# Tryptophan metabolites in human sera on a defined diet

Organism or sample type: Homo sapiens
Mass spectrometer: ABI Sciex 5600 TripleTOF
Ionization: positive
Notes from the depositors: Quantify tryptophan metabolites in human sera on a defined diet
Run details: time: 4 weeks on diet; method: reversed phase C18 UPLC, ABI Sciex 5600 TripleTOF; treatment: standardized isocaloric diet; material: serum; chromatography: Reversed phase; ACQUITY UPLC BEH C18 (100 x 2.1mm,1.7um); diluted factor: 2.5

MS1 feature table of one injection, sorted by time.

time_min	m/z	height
10.43	213.171	9.0e2
10.43	197.175	7.1e2
10.43	279.189	6.5e2
10.43	254.202	3.5e2
10.43	179.163	3.3e2
10.43	263.157	1.9e2
10.43	399.248	1.4e2
10.47	265.173	2.0e2
10.50	309.205	6.7e2
10.54	367.220	1.8e2
10.54	251.193	1.7e2
10.54	385.229	1.4e2
10.54	169.139	1.4e2
10.54	269.206	1.3e2
10.54	363.122	1.1e2
10.54	205.147	9.1e1
10.54	158.020	8.8e1
10.58	261.140	6.4e2
10.58	80.055	5.5e2
10.58	195.933	3.0e2
10.58	211.156	2.4e2
10.58	84.003	2.1e2
10.58	99.977	2.1e2
10.58	393.344	1.8e2
10.58	163.093	1.8e2
10.58	302.175	1.5e2
10.58	187.080	1.3e2
10.58	145.969	1.3e2
10.58	353.361	1.2e2
10.58	138.992	1.2e2
10.58	101.972	1.1e2
10.58	177.108	1.1e2
10.58	53.847	9.5e1
10.58	223.194	8.5e1
10.58	257.278	8.1e1
10.62	124.976	8.1e2
10.62	117.945	7.9e2
10.62	223.157	7.3e2
10.62	98.969	6.7e2
10.62	122.107	6.5e2
10.62	145.944	5.2e2
10.62	126.974	4.9e2
10.62	153.142	4.1e2
10.62	136.075	4.0e2
10.62	149.038	4.0e2
10.62	113.973	3.8e2
10.62	251.155	3.3e2
10.62	173.097	3.3e2
10.62	186.976	3.2e2
10.62	366.271	3.1e2
10.62	100.965	3.1e2
10.62	124.098	2.8e2
10.62	235.159	2.7e2
10.62	114.101	2.6e2
10.62	135.129	2.6e2
10.62	143.973	2.5e2
10.62	108.091	2.3e2
10.62	142.980	2.2e2
10.62	114.982	2.1e2
10.62	227.189	2.1e2
10.62	234.119	2.1e2
10.62	337.203	2.0e2
10.62	97.963	2.0e2
10.62	110.970	1.8e2
10.62	342.143	1.7e2
10.62	310.275	1.7e2
10.62	147.130	1.7e2
10.62	221.142	1.7e2
10.62	122.975	1.7e2
10.62	311.223	1.6e2
10.62	150.142	1.6e2
10.62	149.107	1.5e2
10.62	183.121	1.5e2
10.62	181.105	1.5e2
10.62	349.226	1.4e2
10.62	125.976	1.4e2
10.62	157.982	1.4e2
10.62	136.126	1.4e2
10.62	172.995	1.4e2
10.62	367.345	1.3e2
10.62	167.934	1.3e2
10.62	224.094	1.3e2
10.62	111.090	1.2e2
10.62	349.241	1.2e2
10.62	225.173	1.1e2
10.62	175.131	1.1e2
10.62	171.098	1.1e2
10.62	271.183	1.1e2
10.62	209.106	1.1e2
10.62	104.017	1.1e2
10.62	137.146	9.9e1
10.62	94.073	9.5e1
10.62	133.114	8.6e1
10.62	250.206	8.3e1
10.62	103.965	8.1e1
10.62	155.018	8.1e1
10.62	102.100	6.6e1
10.66	335.167	6.2e2
10.66	350.272	6.1e2
10.66	321.205	5.7e2
10.66	273.201	5.1e2
10.66	332.260	4.0e2
10.66	128.964	3.1e2
10.66	413.318	3.0e2
10.66	368.284	2.6e2
10.66	56.053	2.5e2
10.66	235.196	2.3e2
10.66	281.171	2.0e2
10.66	269.167	1.8e2
10.66	195.159	1.5e2
10.66	156.982	1.5e2
10.66	355.154	1.4e2
10.66	351.222	1.4e2
10.66	70.997	1.4e2
10.66	90.514	1.4e2
10.66	195.123	1.1e2
10.66	465.503	1.1e2
10.66	381.325	1.0e2
10.66	309.243	9.2e1
10.66	127.051	8.2e1
10.66	172.151	7.8e1
10.66	144.117	7.7e1
10.66	144.080	7.0e1
10.73	222.109	3.7e2
10.73	373.267	2.7e2
10.73	296.293	1.7e2
10.77	240.224	3.1e2
10.81	153.106	7.4e2
10.81	227.084	6.9e2
10.81	135.093	5.6e2
10.85	333.141	8.8e2
10.85	314.182	7.0e2
10.85	343.253	5.1e2
10.85	326.141	5.0e2
10.85	325.240	4.0e2
10.85	413.268	3.8e2
10.85	331.250	3.6e2
10.85	395.254	1.7e2
10.93	267.188	7.1e2
10.93	335.163	5.3e2
10.93	126.973	5.1e2
10.93	427.281	3.3e2
10.93	371.148	1.8e2
10.93	208.965	1.7e2
10.96	323.222	6.7e2
10.96	413.318	4.4e2
10.96	108.089	4.4e2
10.96	61.043	3.2e2
10.96	279.127	2.6e2
10.96	141.973	2.6e2
10.96	333.207	2.3e2
10.96	247.158	2.0e2
11.00	279.189	5.5e2
11.00	237.136	3.8e2
11.00	366.269	2.4e2
11.00	157.100	1.0e2
11.00	323.186	8.8e1
11.00	278.280	8.5e1
11.04	277.174	4.3e2
11.04	249.139	3.5e2
11.04	237.176	2.2e2
11.04	439.246	2.1e2
11.04	67.033	1.1e2
11.08	259.211	7.3e2
11.12	472.200	4.8e2
11.12	296.293	4.8e2
11.12	419.282	3.2e2
11.12	337.294	2.7e2
11.12	128.964	2.6e2
11.12	324.218	1.9e2
11.12	404.289	1.6e2
11.12	311.222	1.6e2
11.12	123.066	1.5e2
11.12	150.142	1.2e2
11.12	142.980	1.0e2
11.12	61.011	1.0e2
11.19	373.320	8.9e2
11.19	387.250	6.5e2
11.19	153.142	5.8e2
11.19	80.055	5.2e2
11.19	441.301	5.1e2
11.19	357.320	5.1e2
11.19	109.111	3.9e2
11.19	345.268	2.9e2
11.19	155.122	2.7e2
11.19	185.136	2.7e2
11.19	352.354	2.4e2
11.19	141.972	1.7e2
11.19	181.141	1.7e2
11.19	192.159	1.7e2
11.19	72.942	1.7e2
11.19	167.054	1.1e2
11.19	129.066	1.0e2
11.19	140.107	9.7e1
11.19	193.104	8.2e1
11.19	97.072	7.6e1
11.23	311.182	4.6e2
11.23	187.079	1.6e2
11.23	171.097	1.1e2
11.23	56.968	9.5e1
11.23	131.980	7.5e1
11.27	253.171	8.1e2
11.27	277.174	7.6e2
11.27	261.171	2.5e2
11.27	371.360	2.3e2
11.27	273.200	1.8e2
11.27	367.314	1.2e2
11.27	239.262	1.0e2
11.31	207.161	4.0e2
11.31	225.172	3.2e2
11.31	265.172	2.4e2
11.31	190.953	1.8e2
11.31	293.171	1.8e2
11.31	263.154	1.4e2
11.35	353.236	8.7e2
11.35	402.271	6.7e2
11.35	149.038	6.1e2
11.35	313.237	3.2e2
11.35	125.108	3.0e2
11.35	114.982	2.3e2
11.35	392.336	2.1e2
11.35	411.250	1.7e2
11.35	393.345	1.6e2
11.35	308.256	1.3e2
11.35	327.120	1.1e2
11.35	125.976	1.0e2
11.35	241.207	1.0e2
11.35	169.139	9.8e1
11.35	98.992	8.2e1
11.35	110.969	8.1e1
11.35	419.366	7.9e1
11.35	144.116	7.6e1
11.35	155.018	6.8e1
11.39	139.125	3.7e2
11.39	384.345	1.8e2
11.39	182.979	1.7e2
11.39	172.995	1.6e2
11.39	169.103	1.6e2
11.39	167.123	1.2e2
11.39	107.094	1.2e2
11.39	101.972	1.1e2
11.42	310.274	8.6e2
11.42	397.269	6.7e2
11.42	354.304	5.9e2
11.42	167.160	5.8e2
11.42	287.219	4.5e2
11.42	337.297	3.9e2
11.42	389.300	3.7e2
11.42	158.169	3.5e2
11.42	387.285	2.8e2
11.42	355.307	2.8e2
11.42	367.219	2.6e2
11.42	368.288	1.6e2
11.42	439.286	1.3e2
11.42	270.309	1.3e2
11.42	165.107	1.2e2
11.42	156.982	1.2e2
11.42	227.155	1.2e2
11.42	276.265	1.1e2
11.42	302.176	9.5e1
11.42	203.075	9.2e1
11.42	113.044	6.8e1
11.50	269.206	8.4e2
11.50	427.286	7.3e2
11.50	367.255	7.1e2
11.50	313.185	5.2e2
11.50	69.998	2.8e2
11.50	433.330	2.1e2
11.50	183.121	1.5e2
11.50	371.145	1.2e2
11.50	366.186	1.2e2
11.50	235.124	5.9e1
11.54	113.974	3.7e2
11.54	365.237	2.0e2
11.54	330.304	2.0e2
11.54	188.075	1.9e2
11.54	94.973	1.5e2
11.54	159.980	1.4e2
11.54	139.088	1.4e2
11.54	137.109	1.1e2
11.58	419.280	8.2e2
11.58	473.333	3.7e2
11.58	463.250	2.3e2
11.58	279.265	2.1e2
11.58	299.174	1.9e2
11.58	292.262	1.7e2
11.58	71.934	1.5e2
11.58	213.135	1.0e2
11.58	74.065	9.9e1
11.58	94.073	9.1e1
11.62	118.096	6.2e2
11.62	145.944	4.9e2
11.62	171.120	4.5e2
11.62	234.118	4.2e2
11.62	381.236	4.1e2
11.62	209.139	3.9e2
11.62	335.273	3.9e2
11.62	436.308	3.8e2
11.62	251.193	2.9e2
11.62	84.967	2.8e2
11.62	291.193	2.6e2
11.62	355.153	2.3e2
11.62	194.139	1.9e2
11.62	428.374	1.9e2
11.62	100.084	1.5e2
11.62	132.077	1.4e2
11.62	234.007	1.4e2
11.65	453.266	3.8e2
11.65	442.306	3.2e2
11.65	97.963	2.3e2
11.65	239.155	2.2e2
11.65	351.220	1.9e2
11.65	425.268	1.9e2
11.65	477.362	1.6e2
11.65	336.171	1.1e2
11.69	273.254	7.1e2
11.69	268.219	3.8e2
11.69	163.092	7.9e1
11.73	211.192	8.7e2
11.73	193.179	6.0e2
11.73	175.166	3.7e2
11.73	401.301	3.7e2
11.73	213.171	1.0e2
11.73	85.001	9.9e1
11.73	84.051	9.8e1
11.73	303.192	6.7e1
11.77	335.224	5.6e2
11.77	354.305	4.5e2
11.77	313.237	3.4e2
11.77	455.322	3.2e2
11.77	126.971	3.1e2
11.77	301.110	2.5e2
11.77	414.188	1.8e2
11.77	199.116	1.8e2
11.77	145.969	1.7e2
11.77	138.993	1.6e2
11.77	256.192	1.6e2
11.77	157.100	1.4e2
11.77	218.134	1.4e2
11.77	157.983	1.3e2
11.81	329.236	9.2e2
11.81	367.255	5.8e2
11.81	350.295	2.4e2
11.81	406.329	1.6e2
11.85	447.315	5.4e2
11.88	139.125	9.0e2
11.88	253.209	7.4e2
11.88	55.012	2.8e2
11.88	422.318	1.1e2
11.92	235.195	3.2e2
11.92	213.139	2.4e2
11.96	193.143	6.1e2
11.96	285.099	4.9e2
11.96	413.267	3.6e2
11.96	53.847	1.1e2
11.96	111.090	9.1e1
11.96	97.108	7.4e1
12.00	262.208	3.2e2
12.00	195.159	2.8e2
12.00	477.348	2.7e2
12.00	197.175	1.7e2
12.00	370.300	1.6e2
12.04	486.216	9.8e2
12.04	477.269	8.1e2
12.04	299.174	7.2e2
12.04	347.225	4.9e2
12.04	358.339	4.2e2
12.04	278.280	3.9e2
12.04	277.173	2.5e2
12.04	225.173	2.5e2
12.04	349.233	2.2e2
12.04	439.285	2.0e2
12.04	247.160	1.6e2
12.08	381.271	8.7e2
12.08	313.182	3.6e2
12.08	338.238	1.6e2
12.11	499.314	9.2e2
12.11	423.292	5.7e2
12.11	459.318	5.7e2
12.11	121.112	4.9e2
12.11	353.227	2.3e2
12.11	149.109	2.1e2
12.11	295.229	1.7e2
12.11	367.217	1.4e2
12.11	195.933	1.3e2
12.15	221.178	8.2e2
12.15	261.176	7.2e2
12.15	239.191	6.8e2
12.15	260.200	4.5e2
12.15	194.142	1.9e2
12.15	242.312	1.9e2
12.15	187.081	1.5e2
12.19	321.206	2.4e2
12.19	308.257	1.9e2
12.19	237.136	1.8e2
12.19	218.135	1.1e2
12.23	241.208	7.0e2
12.23	251.193	5.7e2
12.23	289.176	4.9e2
12.23	291.193	3.5e2
